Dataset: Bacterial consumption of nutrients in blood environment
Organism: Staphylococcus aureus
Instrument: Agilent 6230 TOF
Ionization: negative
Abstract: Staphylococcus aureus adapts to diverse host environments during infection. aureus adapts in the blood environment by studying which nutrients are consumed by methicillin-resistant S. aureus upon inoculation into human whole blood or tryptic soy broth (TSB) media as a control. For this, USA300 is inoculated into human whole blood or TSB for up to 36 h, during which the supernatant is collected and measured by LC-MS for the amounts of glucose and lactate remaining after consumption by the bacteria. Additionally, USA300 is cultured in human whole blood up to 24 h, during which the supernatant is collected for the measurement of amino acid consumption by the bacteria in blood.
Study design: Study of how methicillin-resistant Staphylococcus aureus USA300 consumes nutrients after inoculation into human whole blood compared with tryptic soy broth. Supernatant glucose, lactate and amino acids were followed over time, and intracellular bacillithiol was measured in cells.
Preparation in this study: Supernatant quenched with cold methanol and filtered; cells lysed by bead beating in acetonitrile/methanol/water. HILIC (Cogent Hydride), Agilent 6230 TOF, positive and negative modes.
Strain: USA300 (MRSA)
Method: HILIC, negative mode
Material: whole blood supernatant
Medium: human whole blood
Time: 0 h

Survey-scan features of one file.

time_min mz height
10.82 188.912 6.3e3
10.83 213.943 2.2e4
10.83 704.804 1.4e4
10.83 302.000 6.6e3
10.85 484.870 2.4e4
10.87 111.853 1.1e4
10.87 250.965 7.2e3
10.87 272.082 6.5e3
10.88 365.095 1.3e4
10.88 313.090 1.0e4
10.88 1022.645 8.0e3
10.88 251.097 7.4e3
10.88 160.954 7.2e3
10.90 219.941 8.7e3
10.90 270.054 7.7e3
10.92 159.063 8.2e3
10.95 580.310 1.8e4
10.95 260.909 7.0e3
10.97 90.128 1.4e4
10.98 264.110 1.4e4
10.98 283.007 1.0e4
10.98 262.911 8.5e3
10.98 292.072 7.5e3
11.00 370.087 2.6e4
11.00 386.059 9.4e3
11.00 454.050 9.1e3
11.02 310.114 2.4e4
11.02 264.108 1.5e4
11.02 438.075 1.2e4
11.02 300.074 8.7e3
11.02 522.034 7.6e3
11.02 248.041 7.3e3
11.02 379.122 7.2e3
11.02 506.061 7.2e3
11.02 214.958 7.0e3
11.02 590.022 6.7e3
11.03 198.949 1.1e4
11.03 225.058 9.0e3
11.03 1055.867 6.5e3
11.05 262.909 8.3e3
11.07 262.089 3.7e4
11.07 220.939 2.1e4
11.07 194.101 1.7e4
11.07 226.047 1.0e4
11.08 332.921 4.1e4
11.08 155.004 1.3e4
11.08 182.985 1.3e4
11.08 63.985 8.2e3
11.08 160.955 6.8e3
11.10 400.908 3.4e4
11.10 536.883 2.4e4
11.10 266.935 1.4e4
11.10 322.892 1.3e4
11.10 250.130 9.1e3
11.12 279.076 2.1e4
11.12 620.843 1.8e4
11.12 96.970 1.3e4
11.12 390.880 1.2e4
11.12 840.775 7.6e3
11.12 544.828 6.8e3
11.15 468.895 2.4e4
11.15 552.857 2.1e4
11.15 213.945 1.9e4
11.15 542.829 1.1e4
11.15 678.802 1.0e4
11.15 256.953 9.1e3
11.17 580.310 1.7e4
11.17 604.868 1.5e4
11.17 224.996 1.0e4
11.17 672.853 9.8e3
11.17 296.041 8.1e3
11.17 248.040 7.5e3
11.18 688.829 1.3e4
11.20 296.976 7.4e3
11.22 194.974 2.0e4
11.22 293.048 1.1e4
11.23 130.960 1.3e4
11.25 370.088 3.0e4
11.25 154.973 2.5e4
11.25 438.076 1.6e4
11.25 155.004 1.3e4
11.25 386.061 1.0e4
11.25 454.049 9.7e3
11.25 522.034 8.9e3
11.25 506.063 8.4e3
11.25 292.072 8.1e3
11.25 590.023 7.1e3
11.25 658.008 6.5e3
11.27 217.936 1.1e4
11.27 360.061 7.2e3
11.28 86.987 3.3e4
11.28 680.801 6.6e3
11.30 301.066 1.0e4
11.30 265.941 9.8e3
11.30 756.811 8.7e3
11.30 394.889 6.4e3
11.30 792.849 6.3e3
11.32 136.988 3.5e4
11.32 266.937 1.2e4
11.32 240.933 6.2e3
11.33 90.132 1.6e4
11.33 452.921 1.5e4
11.33 594.841 1.0e4
11.33 746.789 8.9e3
11.35 136.862 2.4e4
11.35 198.950 1.1e4
11.35 219.942 7.0e3
11.37 238.931 1.7e4
11.37 458.868 1.2e4
11.37 176.843 1.1e4
11.37 588.884 8.0e3
11.37 830.752 6.4e3
11.38 213.942 2.0e4
11.38 610.816 1.2e4
11.38 526.855 1.1e4
11.38 662.827 9.0e3
11.38 374.906 8.6e3
11.38 730.812 7.8e3
11.38 442.894 7.7e3
11.38 612.815 7.3e3
11.40 310.932 6.3e3
11.40 740.831 6.2e3
11.42 172.947 1.5e4
11.43 104.953 2.4e4
11.43 306.919 1.3e4
11.43 397.079 1.2e4
11.43 198.954 9.7e3
11.43 324.891 7.5e3
11.43 256.901 6.8e3
11.43 300.062 6.7e3
11.43 528.855 6.5e3
11.45 111.860 1.2e4
11.45 240.929 7.7e3
11.45 514.892 6.4e3
11.47 154.976 3.0e4
11.48 254.958 3.4e4
11.48 357.134 6.4e3
11.50 342.163 1.2e4
11.52 358.024 2.6e4
11.52 373.998 1.7e4
11.52 509.972 1.3e4
11.52 280.008 1.1e4
11.52 493.998 1.0e4
11.52 399.103 9.8e3
11.52 256.954 8.8e3
11.52 645.947 8.1e3
11.52 593.933 7.6e3
11.52 661.921 6.8e3
11.52 457.958 6.8e3
11.52 499.943 6.5e3
11.52 729.908 6.3e3
11.53 426.011 1.7e4
11.53 441.985 1.4e4
11.53 214.013 1.3e4
11.53 577.960 1.1e4
11.53 525.947 9.1e3
11.53 254.039 7.9e3
11.53 347.994 7.8e3
11.53 561.986 7.3e3
11.53 467.087 6.9e3
11.53 415.982 6.9e3
11.55 286.026 2.1e4
11.55 155.004 1.5e4
11.55 250.964 1.2e4
11.55 283.008 1.0e4
11.55 224.050 7.9e3
11.57 713.933 6.4e3
11.57 792.861 6.4e3
11.58 339.219 1.3e4
11.58 178.845 9.6e3
11.58 188.967 6.6e3
11.60 235.035 6.7e3
11.62 248.040 8.0e3
11.62 340.065 6.7e3
11.63 214.014 1.3e4
11.63 312.036 1.0e4
11.63 295.097 7.8e3
11.63 160.957 7.6e3
11.65 252.045 3.5e4
11.65 212.019 3.1e4
11.65 190.039 2.5e4
11.65 238.024 2.2e4
11.65 176.044 1.9e4
11.65 347.088 1.2e4
11.65 296.038 1.0e4
11.65 192.035 9.5e3
11.65 307.019 8.3e3
11.65 274.105 8.1e3
11.65 328.028 6.9e3
11.65 363.968 6.2e3
11.67 418.142 1.2e4
11.67 486.132 1.0e4
11.67 266.076 7.8e3
11.67 554.118 6.8e3
11.68 350.154 3.9e4
11.68 328.173 2.2e4
11.68 240.084 9.7e3
11.70 266.936 1.2e4
11.70 657.120 7.1e3
11.70 385.168 6.5e3
11.72 231.064 2.1e4
11.72 461.027 1.6e4
11.72 224.997 1.5e4
11.72 513.043 1.2e4
11.72 597.005 9.2e3
11.72 335.044 7.1e3
11.72 725.104 6.6e3
11.72 581.039 6.4e3
11.73 529.016 1.3e4
11.73 477.001 6.8e3
11.73 518.987 6.6e3
11.75 642.291 2.7e4
11.75 89.024 2.6e4
11.77 285.151 1.9e4
11.77 327.174 1.8e4
11.77 283.019 1.6e4
11.77 451.000 8.4e3
11.77 300.061 6.4e3
11.78 131.081 2.4e4
11.78 206.960 1.8e4
11.78 160.955 1.3e4
11.78 367.039 1.3e4
11.78 187.087 1.2e4
11.78 921.674 1.2e4
11.78 225.062 7.4e3
11.78 189.039 6.7e3
11.80 377.066 3.7e4
11.80 393.039 2.0e4
11.80 136.992 1.9e4
11.80 283.075 1.6e4
11.80 319.208 1.5e4
11.80 229.056 1.2e4
11.80 383.013 9.0e3
11.80 495.143 8.6e3
11.80 435.026 8.6e3
11.80 545.153 8.1e3
11.80 296.981 7.7e3
11.80 251.095 7.5e3
11.80 511.120 7.3e3
11.80 561.129 7.2e3
11.80 286.032 7.0e3
11.80 381.169 6.9e3
11.82 369.196 3.5e4
11.82 231.069 3.3e4
11.82 325.054 2.4e4
11.82 347.214 2.4e4
11.82 437.184 2.4e4
11.82 257.064 2.0e4
11.82 393.041 2.0e4
11.82 505.172 1.9e4
11.82 219.108 1.9e4
11.82 445.055 1.9e4
11.82 567.331 1.8e4
11.82 421.144 1.7e4
11.82 521.326 1.7e4
11.82 557.302 1.6e4
11.82 375.140 1.4e4
11.82 393.219 1.4e4
11.82 521.146 1.1e4
11.82 443.134 1.1e4
11.82 477.166 1.1e4
11.82 573.160 1.0e4
11.82 405.172 9.0e3
11.82 559.299 7.6e3
11.82 605.430 6.8e3
11.82 629.113 6.4e3
11.82 543.307 6.4e3
11.83 209.079 3.6e4
11.83 258.080 2.2e4
11.83 299.049 2.0e4
11.83 401.095 1.6e4
11.83 383.191 1.4e4
11.83 257.105 1.3e4
11.83 111.861 1.2e4
11.83 1021.605 1.2e4
11.83 453.160 1.2e4
11.83 385.180 1.1e4
11.83 409.178 1.1e4
11.83 427.157 1.1e4
11.83 310.080 1.1e4
11.83 589.133 1.0e4
11.83 503.017 6.2e3
11.85 236.095 1.1e4
11.85 290.943 1.1e4
11.85 303.070 7.3e3
11.85 275.162 6.1e3
11.87 90.127 1.5e4
11.87 205.965 7.2e3
11.88 275.044 9.5e3
11.90 349.060 2.0e4
11.90 213.956 1.9e4
11.90 159.064 1.9e4
11.90 205.049 1.5e4
11.90 475.235 1.1e4
11.90 226.045 1.0e4
11.90 246.050 9.5e3
11.90 168.076 8.9e3
11.90 585.133 6.6e3
11.90 280.927 6.2e3
11.91 203.055 3.9e4
11.91 191.102 3.4e4
11.91 120.038 3.3e4
11.91 417.048 2.2e4
11.91 286.953 2.0e4
11.91 449.159 1.9e4
11.91 283.006 1.7e4
11.91 243.083 1.5e4
11.91 288.949 1.3e4
11.91 501.008 1.1e4
11.91 481.271 1.1e4
11.91 485.033 1.1e4
11.91 293.045 1.0e4
11.91 568.995 9.0e3
11.91 296.976 8.8e3
11.91 224.948 8.4e3
11.91 553.019 8.3e3
11.91 178.948 8.3e3
11.91 177.063 6.7e3
11.91 490.979 6.4e3
11.93 145.044 3.6e4
11.93 220.956 2.0e4
11.93 172.952 1.9e4
11.93 156.962 1.4e4
11.93 433.022 1.3e4
11.93 295.043 1.3e4
11.93 182.990 9.8e3
11.93 517.255 8.7e3
11.93 348.904 8.0e3
11.93 225.055 6.9e3
11.93 475.006 6.9e3
11.93 291.025 6.8e3
11.95 202.968 3.3e4
11.95 237.086 2.9e4
11.95 186.973 2.7e4
11.95 365.036 1.3e4
11.95 275.047 1.1e4
11.95 188.970 1.0e4
11.95 219.965 7.2e3
11.96 215.020 2.8e4
11.96 255.108 2.8e4
11.96 297.151 1.9e4
11.96 145.976 1.7e4
11.96 217.022 1.1e4
11.96 176.947 9.3e3
11.96 1038.002 9.3e3
11.96 270.053 8.1e3
11.96 411.030 7.8e3
11.96 92.927 7.3e3
11.96 192.973 7.3e3
11.96 494.993 6.1e3
11.98 216.935 3.4e4
11.98 325.183 3.3e4
11.98 318.116 2.0e4
11.98 267.144 1.7e4
11.98 222.955 1.3e4
11.98 293.051 1.2e4
11.98 217.018 9.6e3
11.98 327.063 7.9e3
11.98 259.076 7.9e3
11.98 279.067 7.8e3
11.98 479.016 7.0e3
11.98 192.936 6.9e3
12.00 182.030 3.8e4
12.00 136.995 2.0e4
12.00 90.132 1.6e4
12.00 124.990 1.3e4
12.00 157.010 1.2e4
12.00 225.096 1.1e4
12.00 157.976 7.8e3
12.01 155.006 3.8e4
12.01 135.970 3.4e4
12.01 290.942 1.3e4
12.01 394.892 8.0e3
12.01 240.094 8.0e3
12.01 176.952 7.4e3
12.03 159.977 3.7e4
12.03 136.863 3.0e4
12.03 103.976 2.6e4
12.03 153.973 2.2e4
12.03 134.948 2.1e4
12.03 286.949 1.2e4
12.03 300.921 9.1e3
12.05 119.946 3.6e4
12.05 172.941 2.2e4
12.05 495.303 1.6e4
12.05 148.953 1.4e4
12.05 121.943 1.3e4
12.05 318.917 7.9e3
12.06 294.949 1.5e4
12.06 326.907 9.8e3
12.06 424.906 9.5e3
12.06 334.919 7.2e3
12.08 160.975 2.3e4
12.08 215.015 1.3e4
12.08 330.922 9.5e3
12.08 508.872 7.4e3
12.08 522.321 7.1e3
12.08 456.863 6.8e3
12.10 256.942 1.9e4
12.10 238.943 9.2e3
